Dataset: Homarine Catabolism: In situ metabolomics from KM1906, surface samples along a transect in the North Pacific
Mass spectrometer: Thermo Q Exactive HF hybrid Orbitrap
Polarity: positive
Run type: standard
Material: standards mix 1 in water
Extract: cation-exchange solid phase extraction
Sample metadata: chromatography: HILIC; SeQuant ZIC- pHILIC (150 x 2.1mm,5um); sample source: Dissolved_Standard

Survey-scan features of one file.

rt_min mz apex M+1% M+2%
7.59 244.106 1.2e5 - -
7.64 133.105 4.4e5 - -
7.64 135.028 1.2e5 - -
7.65 102.055 1.3e5 - -
7.68 134.035 1.3e5 - -
7.70 152.054 3.7e5 - -
7.71 95.025 1.4e5 - -
7.74 133.032 2.1e6 - -
7.74 104.053 5.5e5 - -
7.74 102.055 1.2e5 - -
7.76 150.058 8.0e6 6 -
7.76 174.014 1.6e5 - -
7.77 194.022 3.7e5 - -
7.82 130.050 4.5e5 7 -
7.90 130.159 3.3e5 - -
8.00 192.025 3.4e5 - -
8.03 148.061 2.1e5 - -
8.05 138.055 1.3e7 8 -
8.10 96.081 2.0e5 - -
8.11 144.982 3.3e5 - -
8.30 266.124 2.4e6 12 2
8.33 234.097 3.0e5 - -
8.33 179.049 2.0e5 - -
8.36 105.068 1.3e5 - -
8.44 128.954 6.9e5 - -
8.44 177.033 2.1e5 10 -
8.45 62.983 2.2e5 - -
8.48 338.342 5.9e5 - -
8.48 354.051 2.3e5 - -
8.48 399.109 1.3e5 - -
8.50 104.071 4.7e7 0 -
8.50 105.074 2.1e6 10 -
8.50 114.092 4.5e5 - -
8.67 162.050 2.1e5 - -
8.74 118.087 6.1e6 5 -
8.74 194.085 3.2e5 - -
8.76 72.081 1.8e6 5 -
8.76 234.077 9.0e5 - -
8.76 213.099 3.2e5 - -
8.77 152.068 1.4e5 - -
8.79 118.065 1.6e6 - -
8.80 130.086 3.5e7 7 -
8.80 212.095 4.3e6 - -
8.80 174.050 6.3e5 8 -
8.80 380.067 2.5e5 - -
8.80 131.084 1.4e5 - -
8.82 84.081 4.2e6 7 -
8.82 425.125 1.5e5 - -
8.86 111.092 3.1e5 - -
8.86 106.087 2.0e5 - -
8.86 214.043 1.3e5 - -
8.96 97.992 1.4e5 - -
9.05 139.123 2.8e5 - -
9.06 88.076 3.7e5 - -
9.08 160.035 1.9e5 - -
9.15 116.071 3.4e7 6 -
9.15 70.066 2.7e6 5 -
9.15 366.052 3.9e5 - -
9.17 117.068 1.4e5 - -
9.18 317.111 1.7e6 - -
9.18 411.109 2.0e5 16 -
9.20 120.081 5.2e5 9 -
9.20 339.093 4.6e5 - -
9.20 118.075 1.5e5 - -
9.20 157.097 1.3e5 - -
9.21 361.075 2.3e5 - -
9.23 295.129 9.5e6 15 2
9.23 318.115 2.7e5 15 -
9.24 166.087 1.3e5 - -
9.26 91.055 2.5e5 - -
9.35 119.050 3.7e5 11 -
9.35 147.044 3.2e5 10 -
9.40 136.076 1.6e6 1 -
9.40 95.050 2.7e5 - -
9.41 182.081 6.3e6 10 -
9.41 165.055 1.1e6 - -
9.41 123.044 6.5e5 8 -
9.41 226.045 4.7e5 12 -
9.41 137.079 1.3e5 - -
9.43 211.106 5.2e6 - -
9.43 190.127 2.7e6 7 -
9.43 91.055 3.8e5 - -
9.44 84.081 2.4e6 7 -
9.44 233.087 6.0e5 - -
9.46 399.222 1.9e5 - -
9.46 377.240 1.2e5 - -
9.47 189.124 3.2e7 - -
9.47 126.092 9.2e5 - -
9.47 227.079 2.5e5 14 -
9.47 80.949 2.4e5 - -
9.47 75.056 1.4e5 - -
9.49 143.118 1.2e5 - -
9.50 212.108 4.6e5 - -
9.59 112.062 1.9e5 - -
9.59 212.074 1.2e5 - -
9.64 111.092 2.7e5 - -
9.66 112.062 1.5e5 - -
9.73 353.022 4.4e5 - -
9.73 114.092 4.3e5 - -
9.73 375.004 1.2e5 - -
9.75 332.043 1.7e5 - -
9.76 333.035 1.7e5 - -
9.76 287.050 1.5e5 - -
9.76 261.054 1.2e5 - -
9.78 163.110 1.5e5 - -
9.79 162.113 3.6e7 8 1
9.79 309.058 7.1e6 11 9
9.79 331.040 1.7e6 - -
9.79 194.118 2.2e5 - -
9.79 263.052 2.1e5 - -
9.81 102.092 2.3e5 - -
9.81 511.066 1.2e5 - -
9.82 62.061 8.8e5 4 -
9.87 119.069 2.1e5 - -
9.88 203.015 5.6e5 - -
9.90 75.100 1.9e5 - -
9.91 146.118 8.4e7 8 -
9.91 147.115 3.1e5 - -
9.91 87.045 2.8e5 - -
9.91 368.061 1.2e5 - -
9.93 188.035 4.6e6 6 5
9.94 166.053 1.0e7 5 4
9.94 124.087 4.4e5 - -
9.94 339.346 1.5e5 - -
9.96 149.027 1.0e6 - -
9.96 204.009 1.9e5 - -
9.96 102.055 1.3e5 - -
9.96 353.082 1.3e5 - -
9.96 74.024 1.3e5 - -
9.97 144.102 3.1e6 8 -
9.97 210.017 6.5e5 - -
9.99 64.017 3.1e5 - -
10.08 181.008 3.5e5 - -
10.12 92.037 4.3e5 - -
10.14 596.217 2.0e5 30 13
10.14 635.110 1.1e5 30 -
10.15 124.087 4.2e5 - -
10.15 136.062 4.2e5 - -
10.17 385.129 1.3e7 16 4
10.21 407.111 2.0e6 16 4
10.21 124.087 4.3e5 - -
10.21 387.136 1.5e5 - -
10.23 429.093 4.3e5 21 -
10.24 204.054 1.3e5 - -
10.31 89.108 1.3e5 - -
10.34 62.982 2.2e5 - -
10.34 97.992 2.0e5 - -
10.34 278.903 1.2e5 - -
10.42 202.069 4.7e6 6 1
10.42 162.076 4.1e6 7 -
10.42 180.087 4.1e6 7 1
10.42 128.954 9.2e5 - -
10.42 144.066 2.8e5 8 -
10.42 381.148 1.4e5 15 -
10.45 243.095 4.2e5 - -
10.57 120.066 2.6e6 - -
10.57 164.029 7.0e5 5 -
10.57 74.061 3.5e5 - -
10.57 258.110 2.5e5 11 -
10.64 102.055 3.2e5 - -
10.64 74.061 3.1e5 6 -
10.64 121.069 1.2e5 - -
10.75 122.073 1.1e6 7 35
10.79 296.072 2.8e5 12 -
10.82 274.090 1.2e6 11 -
10.84 252.108 5.2e6 10 -
10.84 234.097 6.9e5 11 -
10.84 200.041 2.0e5 - -
10.85 86.097 1.6e5 - -
10.87 64.017 3.1e5 - -
10.87 130.159 3.1e5 - -
10.87 176.030 2.0e5 - -
10.90 178.059 8.8e5 9 -
10.91 95.061 2.7e5 - -
10.94 286.028 1.9e5 - -
10.94 274.060 1.6e5 - -
10.96 156.077 2.1e7 6 -
10.96 110.072 5.5e6 6 -
10.96 133.069 9.3e5 11 -
10.96 68.050 2.1e5 - -
10.97 264.046 4.2e5 - -
10.97 268.015 2.6e5 - -
10.99 90.056 2.9e6 4 -
10.99 86.061 1.5e6 5 -
10.99 157.074 2.7e5 - -
11.00 132.066 1.7e7 - -
11.00 114.055 2.8e5 - -
11.00 93.045 2.3e5 - -
11.02 252.078 1.7e6 10 -
11.02 245.107 1.4e6 - -
11.02 229.088 6.2e5 - -
11.02 92.037 4.2e5 - -
11.02 88.076 3.1e5 - -
11.02 127.033 2.9e5 - -
11.02 268.052 2.8e5 - -
11.03 132.077 8.4e7 4 -
11.03 133.074 9.3e5 5 -
11.03 471.153 2.6e5 25 -
11.05 114.067 5.1e5 - -
11.05 481.167 3.7e5 23 -
11.05 72.081 2.6e5 - -
11.05 309.041 1.7e5 - -
11.05 261.102 1.4e5 - -
11.05 361.166 1.2e5 - -
11.06 457.169 3.5e5 23 -
11.06 60.065 2.2e5 - -
11.06 459.185 1.6e5 - -
11.06 254.074 1.3e5 - -
11.08 134.081 3.3e5 - -
11.08 367.094 1.6e5 - -
11.08 363.089 1.2e5 - -
11.09 230.096 1.1e7 10 5
11.09 220.082 7.9e6 9 -
11.09 186.106 1.3e6 9 4
11.09 184.090 1.7e5 - -
11.09 362.084 1.5e5 - -
11.09 591.202 1.5e5 - -
11.09 553.173 1.5e5 - -
11.09 229.590 1.4e5 - -
11.09 537.196 1.4e5 - -
11.11 258.110 3.3e7 9 1
11.11 280.092 3.5e6 9 -
11.11 242.064 2.4e6 9 -
11.11 104.107 7.3e5 - -
11.11 336.088 6.1e5 - -
11.11 499.167 5.4e5 21 -
11.11 313.120 3.2e5 14 -
11.11 296.066 2.7e5 - -
11.11 487.199 2.0e5 - -
11.11 198.124 1.7e5 - -
11.11 541.206 1.6e5 - -
11.11 246.110 1.5e5 - -
11.11 509.181 1.5e5 - -
11.12 290.135 7.3e6 12 2
11.12 146.118 2.8e5 - -
11.12 569.220 2.8e5 28 -
11.12 144.102 2.4e5 - -
11.12 601.244 1.5e5 - -
11.12 95.025 1.2e5 - -
11.15 312.117 2.4e6 - -
11.15 184.074 2.1e5 - -
11.17 521.149 1.2e5 - -
11.18 334.099 3.6e5 - -
11.23 356.081 1.8e5 14 -
11.24 102.055 2.2e5 - -
11.29 164.030 2.1e5 - -
11.30 120.066 6.3e6 5 -
11.32 74.061 5.2e5 6 -
11.32 140.969 1.2e5 - -
11.35 191.040 2.9e5 7 -
11.38 169.059 1.6e6 6 -
11.38 148.080 6.3e5 - -
11.38 131.053 4.2e5 - -
11.39 84.045 1.4e6 - -
11.41 101.071 1.7e5 - -
11.41 151.048 1.5e5 - -
11.43 147.077 1.2e7 - -
11.43 130.050 7.6e6 - -
11.43 171.077 3.2e5 9 -
11.46 177.025 4.2e5 - -
11.49 133.061 2.3e6 5 -
11.49 155.043 2.0e6 4 -
11.49 367.060 5.5e5 15 6
11.50 345.078 4.0e6 13 4
11.50 423.056 3.0e5 16 9
11.50 122.072 2.9e5 8 -
11.52 213.087 5.5e5 - -
11.52 94.029 3.2e5 - -
11.52 87.056 1.4e5 - -
11.53 185.056 1.6e5 - -
11.53 112.040 1.5e5 - -
11.53 445.038 1.5e5 22 -
11.53 135.055 1.2e5 - -
11.55 288.029 1.4e5 - -
11.56 168.029 1.2e7 - -
11.56 163.050 7.6e5 10 -
11.56 190.011 4.7e5 - -
11.56 117.045 1.6e5 - -
11.58 124.087 3.6e5 - -
11.58 140.034 1.2e5 - -
11.61 169.033 9.2e5 - -
11.62 365.106 6.7e6 13 -
11.62 360.150 1.6e6 13 3
11.62 576.194 2.1e5 - -
11.64 381.080 2.4e5 - -
11.64 512.115 1.4e5 - -
11.65 387.088 1.5e5 - -
11.68 367.111 1.7e5 - -
11.70 69.034 4.3e5 - -
11.70 532.143 3.7e5 - -
11.70 335.080 1.8e5 - -
11.70 357.062 1.7e5 - -
11.71 168.044 5.5e6 3 5
11.71 80.050 1.7e5 - -
11.73 104.071 2.0e7 4 -
11.73 87.045 2.6e6 5 -
11.73 190.026 1.4e6 4 -
11.73 212.008 4.0e5 - -
11.73 128.071 1.5e5 - -
11.74 86.061 2.9e6 5 -
11.74 76.040 3.2e5 - -
11.74 354.051 1.5e5 - -
11.76 189.124 2.2e5 - -
11.82 98.072 2.0e5 - -
11.85 190.071 7.2e6 8 1
11.85 130.050 4.5e6 5 1
11.85 212.053 3.4e6 8 -
11.85 106.050 1.6e6 4 -
11.85 235.129 9.7e5 - -
11.85 172.061 7.5e5 12 -
11.85 92.037 4.3e5 - -
11.85 234.035 3.0e5 8 -
11.85 171.077 2.4e5 - -
11.85 150.014 2.3e5 - -
11.87 84.045 8.9e5 6 -
11.87 76.040 5.1e5 3 -
11.87 258.127 1.7e5 - -
11.87 60.045 1.3e5 - -
11.91 308.091 3.8e6 11 5
11.91 330.073 1.6e6 13 4
11.91 352.055 2.9e5 18 -
11.93 102.055 2.1e5 - -
11.93 374.037 1.5e5 - -
12.05 192.024 3.5e5 8 -
12.06 148.061 4.1e6 6 -
12.06 355.074 2.6e6 11 9
12.06 425.045 4.6e5 - -
12.06 399.038 3.0e5 12 -
12.06 102.055 2.0e5 - -
12.08 377.056 1.7e6 12 10
12.08 220.082 1.4e5 - -
12.11 114.055 1.2e5 - -
12.13 198.085 4.0e6 6 -
12.13 220.067 2.5e5 - -
12.13 373.181 1.4e5 - -
12.14 176.103 9.3e6 7 1
12.14 159.077 5.8e6 7 1
12.14 113.071 6.5e5 6 -
12.14 70.066 2.4e5 - -
12.16 214.059 2.3e5 - -
12.16 116.071 2.0e5 - -
12.17 115.087 1.3e5 - -
12.19 136.062 1.8e5 - -
12.21 284.033 2.4e5 - -
12.22 206.055 8.1e5 6 -
12.22 228.037 1.3e5 - -
12.24 399.145 1.2e7 16 4
12.24 184.073 9.3e6 5 1
12.24 250.094 3.9e5 - -
12.24 262.051 3.8e5 - -
12.24 178.009 3.6e5 - -
12.24 298.097 2.4e5 - -
12.28 134.045 1.3e6 5 -
12.28 88.040 1.5e5 - -
12.30 381.104 1.3e5 17 -
12.34 176.055 4.7e6 7 1
12.34 198.037 3.0e6 7 1
12.34 158.045 1.7e6 6 -
12.34 221.113 7.4e5 11 -
12.34 76.040 2.7e5 - -
12.34 112.040 2.6e5 - -
12.36 242.001 1.3e5 - -
12.37 269.063 1.4e6 9 9
12.39 291.044 1.3e6 8 2
12.39 220.019 3.9e5 7 -
12.41 136.043 2.3e5 8 -
12.42 313.026 2.0e5 - -
12.51 113.108 2.9e5 - -
12.57 273.120 1.3e6 - -
12.57 88.076 2.9e5 - -
12.57 97.992 2.7e5 - -
12.57 72.081 2.3e5 - -
12.57 123.041 2.2e5 - -
12.57 130.159 2.2e5 - -
12.57 184.980 1.6e5 - -
12.59 114.092 4.0e5 - -
12.59 295.101 2.5e5 - -
12.59 162.998 2.0e5 - -
12.59 112.062 1.5e5 - -
12.62 284.995 2.6e5 - -
12.62 274.123 1.3e5 - -
12.63 241.031 1.3e6 7 9
12.65 263.013 7.9e5 6 -
12.66 104.107 5.2e7 0 -
12.66 105.111 3.0e6 2 -
12.68 100.076 2.1e5 - -
12.69 105.104 2.1e5 - -
12.69 98.072 2.0e5 - -
12.69 60.065 1.3e5 - -
12.71 63.064 1.7e5 - -
12.75 62.061 6.1e6 - -
12.77 358.996 1.5e5 11 -
12.79 190.993 9.6e5 6 -
12.80 212.975 2.9e5 7 -
12.82 312.041 3.2e5 - -
12.92 400.888 1.3e5 - -
12.94 278.903 1.2e5 - -
12.95 62.982 3.4e5 - -
12.95 168.946 1.2e5 - -
12.97 128.954 1.3e6 - -
